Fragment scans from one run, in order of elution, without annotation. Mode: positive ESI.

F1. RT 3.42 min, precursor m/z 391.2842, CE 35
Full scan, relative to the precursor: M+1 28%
mz,intensity
149.033,100
150.166,5
167.052,23
260.179,12
260.866,9
278.919,35

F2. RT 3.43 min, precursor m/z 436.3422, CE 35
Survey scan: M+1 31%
mz,intensity
390.360,11
391.108,100

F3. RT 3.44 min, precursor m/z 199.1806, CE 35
mz,intensity
74.052,79
100.090,26
117.081,9
153.079,8
157.972,100
181.198,22
184.050,4

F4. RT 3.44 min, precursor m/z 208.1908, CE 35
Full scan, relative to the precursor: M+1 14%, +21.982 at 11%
mz,intensity
138.141,17
151.117,9
152.112,10
161.986,8
166.861,100
168.045,6
180.043,14
185.129,19
190.026,21
191.077,10
192.995,12

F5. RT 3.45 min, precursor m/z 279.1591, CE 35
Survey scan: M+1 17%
mz,intensity
149.081,28
167.060,9
201.215,15
204.991,100
233.041,5
235.083,5
238.100,12
261.065,11

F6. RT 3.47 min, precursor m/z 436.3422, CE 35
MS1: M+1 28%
mz,intensity
390.969,100
392.099,6

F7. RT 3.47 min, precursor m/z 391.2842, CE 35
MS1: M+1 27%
mz,intensity
149.044,100
166.984,25
260.162,6
260.784,10
279.026,38
349.942,4

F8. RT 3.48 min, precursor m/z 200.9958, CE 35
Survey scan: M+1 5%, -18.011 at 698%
mz,intensity
154.954,41
159.035,9
160.000,100
183.030,28

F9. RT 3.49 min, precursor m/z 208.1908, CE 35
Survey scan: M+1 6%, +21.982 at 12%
mz,intensity
134.121,5
138.010,14
146.165,4
150.987,5
152.089,12
162.086,8
162.977,6
166.922,100
180.130,12
181.021,6
184.882,17
190.103,20
191.092,8
193.096,10
198.970,5

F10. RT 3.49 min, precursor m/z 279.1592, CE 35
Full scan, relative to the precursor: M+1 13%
mz,intensity
149.082,21
166.979,12
193.229,4
201.176,15
204.868,100
237.777,24
243.181,6
260.757,9
263.204,5

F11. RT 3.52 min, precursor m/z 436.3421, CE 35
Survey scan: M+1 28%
mz,intensity
390.962,100

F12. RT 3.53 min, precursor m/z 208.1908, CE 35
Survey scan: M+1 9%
mz,intensity
88.952,4
138.118,10
151.184,7
152.122,21
162.056,11
166.087,8
167.074,100
180.054,15
184.950,23
190.069,25
191.131,12
192.235,5
193.136,8
196.080,6
198.901,5

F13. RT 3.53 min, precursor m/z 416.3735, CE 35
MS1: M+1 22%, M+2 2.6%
mz,intensity
222.778,6
260.921,4
280.167,5
304.099,6
310.318,6
327.972,17
355.844,11
359.289,7
368.393,4
370.425,56
371.234,100
373.706,8
375.038,16
380.441,7
397.108,11
398.185,38
399.048,4

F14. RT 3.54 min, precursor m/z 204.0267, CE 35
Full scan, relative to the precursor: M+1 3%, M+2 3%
mz,intensity
163.010,100
181.002,30
186.967,4

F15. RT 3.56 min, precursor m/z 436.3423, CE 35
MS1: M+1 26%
mz,intensity
390.284,14
391.008,100

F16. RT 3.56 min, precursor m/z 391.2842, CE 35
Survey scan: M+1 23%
mz,intensity
149.080,100
167.017,29
278.919,37

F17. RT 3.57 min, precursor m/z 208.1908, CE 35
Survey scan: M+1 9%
mz,intensity
151.090,6
152.148,13
162.044,8
163.083,4
164.107,4
165.973,7
166.968,100
180.074,13
184.993,30
190.140,31
191.053,7
193.060,11

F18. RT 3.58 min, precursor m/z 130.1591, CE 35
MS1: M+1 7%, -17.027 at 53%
mz,intensity
57.045,22
74.044,100
86.081,32
112.102,10
119.007,12

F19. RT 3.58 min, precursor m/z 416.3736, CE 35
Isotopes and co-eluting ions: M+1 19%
mz,intensity
259.254,5
313.958,5
344.900,4
353.201,13
357.264,13
370.056,39
371.206,100
372.367,6
374.900,20
386.111,8
397.686,10
398.726,10
410.210,11

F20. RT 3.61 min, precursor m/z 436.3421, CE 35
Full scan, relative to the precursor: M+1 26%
mz,intensity
390.322,13
390.957,100

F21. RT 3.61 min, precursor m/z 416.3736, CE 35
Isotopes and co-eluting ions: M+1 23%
mz,intensity
329.053,7
341.856,6
355.984,5
356.868,5
370.160,10
371.133,100
375.916,6
397.869,11
398.932,6
400.735,7
401.890,6

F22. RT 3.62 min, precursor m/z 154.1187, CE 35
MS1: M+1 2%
mz,intensity
90.900,7
92.030,10
96.014,20
97.118,7
108.032,6
109.921,68
110.873,5
113.118,59
125.876,21
134.045,20
136.063,100
143.159,5
144.847,6

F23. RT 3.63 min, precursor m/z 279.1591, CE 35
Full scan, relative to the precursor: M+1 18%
mz,intensity
149.069,32
167.056,11
201.168,15
204.933,100
221.078,4
234.989,8
237.809,31
261.047,12
262.983,6

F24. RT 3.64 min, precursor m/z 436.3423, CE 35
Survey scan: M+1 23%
mz,intensity
390.908,100
392.097,6

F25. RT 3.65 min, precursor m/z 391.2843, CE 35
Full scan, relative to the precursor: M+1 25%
mz,intensity
148.997,100
167.080,21
259.717,7
260.759,12
278.996,38

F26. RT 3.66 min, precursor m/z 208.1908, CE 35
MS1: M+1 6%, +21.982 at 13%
mz,intensity
133.144,4
133.860,5
138.014,19
161.825,11
167.076,100
179.874,23
185.003,33
186.772,4
189.932,46
191.116,9
192.198,6
192.920,18
196.073,7

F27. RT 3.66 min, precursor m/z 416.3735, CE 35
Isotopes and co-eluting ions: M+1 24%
mz,intensity
216.985,7
311.262,11
328.085,11
330.747,5
335.029,8
336.023,5
371.198,100
374.455,8
375.093,6
379.905,4
388.422,7
393.679,4
397.965,5
399.108,4

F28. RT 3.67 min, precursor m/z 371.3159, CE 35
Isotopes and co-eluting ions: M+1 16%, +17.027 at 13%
mz,intensity
111.081,15
129.042,67
146.943,49
259.180,100
312.037,4
326.048,8
330.026,11
347.856,6
352.872,20
354.371,7
355.096,96

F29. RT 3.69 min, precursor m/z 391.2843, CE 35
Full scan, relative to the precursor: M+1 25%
mz,intensity
149.010,100
167.068,19
259.989,9
260.740,8
278.987,40

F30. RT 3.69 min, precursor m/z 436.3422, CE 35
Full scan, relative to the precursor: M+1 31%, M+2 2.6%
mz,intensity
390.932,100

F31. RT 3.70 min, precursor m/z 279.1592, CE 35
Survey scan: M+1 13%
mz,intensity
149.097,27
167.030,8
201.143,12
204.919,100
235.191,4
237.846,36
260.967,13

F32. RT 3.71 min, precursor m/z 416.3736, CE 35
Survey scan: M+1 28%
mz,intensity
325.815,4
328.135,19
338.860,8
369.900,25
370.982,100
374.789,7
387.849,12
397.206,8
398.796,33

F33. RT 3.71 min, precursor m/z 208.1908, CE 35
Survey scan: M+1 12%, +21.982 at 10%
mz,intensity
132.959,9
138.126,18
162.079,6
163.976,7
165.883,4
167.011,100
180.042,20
185.082,25
189.922,29
191.167,9
193.000,15

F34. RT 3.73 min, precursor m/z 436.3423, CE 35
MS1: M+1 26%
mz,intensity
390.368,17
391.031,100
392.004,9

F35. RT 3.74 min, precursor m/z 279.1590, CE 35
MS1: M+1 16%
mz,intensity
149.053,26
167.072,14
193.111,4
201.105,17
204.855,100
237.857,28
260.997,11

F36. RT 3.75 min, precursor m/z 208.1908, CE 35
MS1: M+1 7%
mz,intensity
152.164,14
162.042,9
163.129,5
166.137,8
167.037,100
180.110,12
185.048,25
190.033,25
190.885,10
193.097,16
199.100,6

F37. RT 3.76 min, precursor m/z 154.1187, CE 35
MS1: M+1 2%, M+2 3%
mz,intensity
71.085,26
90.976,15
91.986,10
93.005,12
93.948,7
95.083,8
108.062,13
110.082,52
111.074,5
113.145,35
113.999,14
125.125,6
126.126,22
136.029,100
137.004,15
142.106,10
145.004,5

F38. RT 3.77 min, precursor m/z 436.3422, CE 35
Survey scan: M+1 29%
mz,intensity
390.934,100
391.959,7

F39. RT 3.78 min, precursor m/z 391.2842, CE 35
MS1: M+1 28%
mz,intensity
149.057,100
167.070,26
279.048,45

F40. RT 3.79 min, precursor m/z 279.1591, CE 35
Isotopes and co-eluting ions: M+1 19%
mz,intensity
149.082,28
167.051,10
201.020,11
204.911,100
234.945,4
238.030,13
261.125,8

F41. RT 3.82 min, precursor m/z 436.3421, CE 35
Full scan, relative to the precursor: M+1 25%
mz,intensity
390.331,8
391.094,100

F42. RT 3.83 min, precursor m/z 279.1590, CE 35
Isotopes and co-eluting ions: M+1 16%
mz,intensity
149.015,31
167.113,12
201.130,18
204.879,100
235.087,5
237.815,33
260.882,18

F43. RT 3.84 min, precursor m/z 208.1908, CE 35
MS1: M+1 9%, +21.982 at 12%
mz,intensity
89.110,5
134.169,5
146.101,5
149.121,5
152.158,21
162.001,14
167.033,100
168.025,9
180.148,10
181.000,6
185.020,32
189.868,42
191.072,11

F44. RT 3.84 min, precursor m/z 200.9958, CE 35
mz,intensity
155.050,34
159.019,11
159.932,100
182.959,32
185.830,8

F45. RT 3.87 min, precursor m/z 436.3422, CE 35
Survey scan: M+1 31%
mz,intensity
390.909,100

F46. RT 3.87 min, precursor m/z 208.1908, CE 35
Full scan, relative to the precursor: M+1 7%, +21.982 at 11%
mz,intensity
134.115,5
146.121,8
151.083,8
152.102,21
162.078,10
163.096,7
164.036,9
166.960,100
180.196,10
184.884,23
190.101,43
190.978,10
193.094,16
205.125,5

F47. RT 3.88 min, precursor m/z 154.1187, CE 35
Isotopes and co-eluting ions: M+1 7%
mz,intensity
91.104,8
91.889,10
93.008,6
95.109,9
96.096,13
109.123,8
110.009,42
111.979,25
113.038,79
113.931,15
136.051,100
145.034,12
150.881,4

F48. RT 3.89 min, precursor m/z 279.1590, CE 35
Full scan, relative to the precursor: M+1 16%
mz,intensity
149.115,22
167.134,7
201.104,10
204.918,100
221.081,5
233.015,5
235.242,4
237.935,27
261.025,16
263.141,5

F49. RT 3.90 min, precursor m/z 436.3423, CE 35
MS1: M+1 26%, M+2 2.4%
mz,intensity
390.994,100
391.975,7

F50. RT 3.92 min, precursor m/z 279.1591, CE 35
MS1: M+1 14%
mz,intensity
149.085,42
167.030,13
201.186,18
205.054,100
206.976,5
221.193,5
235.041,7
237.811,36
261.168,24
263.009,5

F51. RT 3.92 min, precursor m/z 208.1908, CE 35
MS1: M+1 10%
mz,intensity
133.013,7
134.160,12
138.071,10
151.007,8
152.126,14
162.038,8
164.002,9
166.945,100
167.834,4
180.034,12
184.934,24
190.089,33
191.082,5
192.020,5
193.007,11

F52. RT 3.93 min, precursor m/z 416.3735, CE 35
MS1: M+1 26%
mz,intensity
313.128,5
328.360,4
329.156,4
371.144,100
374.978,19
382.865,6
387.449,14
397.873,8
398.943,8
404.038,6
407.417,16

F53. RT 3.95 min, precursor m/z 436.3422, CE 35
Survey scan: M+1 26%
mz,intensity
391.063,100

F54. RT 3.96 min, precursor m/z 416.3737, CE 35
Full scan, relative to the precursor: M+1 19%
mz,intensity
310.194,7
318.251,9
328.087,5
347.851,4
369.868,23
371.063,100
374.938,18
397.856,13
401.315,10
402.485,6
407.213,6

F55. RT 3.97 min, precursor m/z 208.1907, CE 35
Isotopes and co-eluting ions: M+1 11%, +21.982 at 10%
mz,intensity
90.098,4
134.083,5
137.913,16
152.196,12
161.925,9
164.117,7
166.028,7
167.006,100
180.092,20
185.013,39
187.228,6
190.079,35
191.146,17
193.057,22
196.014,9

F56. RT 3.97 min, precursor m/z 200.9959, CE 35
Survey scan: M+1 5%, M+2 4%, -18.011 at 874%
mz,intensity
155.049,21
159.913,100
183.010,21
185.801,5

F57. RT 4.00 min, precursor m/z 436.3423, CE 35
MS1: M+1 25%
mz,intensity
391.132,100

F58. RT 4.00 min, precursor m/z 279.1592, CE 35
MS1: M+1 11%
mz,intensity
149.124,29
167.076,8
201.102,15
204.818,100
235.102,4
237.843,33
260.920,17

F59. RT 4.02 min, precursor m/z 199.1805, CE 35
mz,intensity
74.048,85
100.049,31
111.107,5
117.147,8
153.051,6
158.008,100
163.193,7
181.126,31

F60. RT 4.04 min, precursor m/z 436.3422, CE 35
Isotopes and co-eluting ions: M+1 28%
mz,intensity
390.975,100

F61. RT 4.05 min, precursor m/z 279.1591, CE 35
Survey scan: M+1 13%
mz,intensity
149.003,26
167.023,13
193.091,4
201.163,12
204.933,100
237.976,30
261.035,14

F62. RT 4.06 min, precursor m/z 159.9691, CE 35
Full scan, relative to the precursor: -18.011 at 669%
mz,intensity
98.022,10
115.937,100
131.974,5
141.990,37

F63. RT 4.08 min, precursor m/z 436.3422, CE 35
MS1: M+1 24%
mz,intensity
390.331,13
391.072,100
392.133,7

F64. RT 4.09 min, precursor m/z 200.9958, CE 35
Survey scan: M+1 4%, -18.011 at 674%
mz,intensity
155.013,19
159.051,4
160.032,100
182.946,21
185.874,4

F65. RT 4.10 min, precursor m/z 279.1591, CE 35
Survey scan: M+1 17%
mz,intensity
149.069,28
167.026,12
201.142,16
205.030,100
221.198,7
233.044,4
235.102,6
237.265,9
238.038,20
261.045,25
263.085,6

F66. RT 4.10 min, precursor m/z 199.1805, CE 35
mz,intensity
74.040,74
100.129,30
117.102,10
153.045,5
158.049,100
163.135,6
181.098,28

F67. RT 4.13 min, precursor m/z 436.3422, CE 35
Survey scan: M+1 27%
mz,intensity
390.975,100

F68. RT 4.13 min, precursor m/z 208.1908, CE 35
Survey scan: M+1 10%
mz,intensity
90.005,4
134.145,9
138.069,9
146.131,5
151.157,7
152.180,10
161.971,7
163.182,5
166.980,100
180.022,15
185.053,27
190.051,40
191.044,21
193.111,12

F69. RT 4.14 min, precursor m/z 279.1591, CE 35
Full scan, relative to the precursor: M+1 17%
mz,intensity
149.077,29
166.975,12
201.160,16
204.874,100
235.023,6
237.919,27
251.313,4
260.933,22
263.124,6

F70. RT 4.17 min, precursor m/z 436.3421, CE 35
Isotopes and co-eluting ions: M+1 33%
mz,intensity
391.164,100

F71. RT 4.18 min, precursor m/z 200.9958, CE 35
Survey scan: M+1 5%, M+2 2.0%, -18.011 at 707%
mz,intensity
155.059,13
159.089,5
160.001,100
183.038,20

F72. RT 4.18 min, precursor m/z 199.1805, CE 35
mz,intensity
74.079,100
100.102,29
153.089,9
157.182,4
158.097,91
163.127,9
181.073,31

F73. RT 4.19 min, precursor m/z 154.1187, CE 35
mz,intensity
57.037,14
69.063,5
90.967,20
92.017,11
94.084,5
96.042,53
109.047,6
110.112,64
112.133,16
113.014,80
114.021,15
125.001,5
126.070,20
136.119,100
139.162,5
143.089,6

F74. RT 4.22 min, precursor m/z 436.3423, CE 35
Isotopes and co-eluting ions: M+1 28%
mz,intensity
390.943,100

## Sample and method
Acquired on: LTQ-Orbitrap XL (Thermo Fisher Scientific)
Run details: a blank or control run
Study: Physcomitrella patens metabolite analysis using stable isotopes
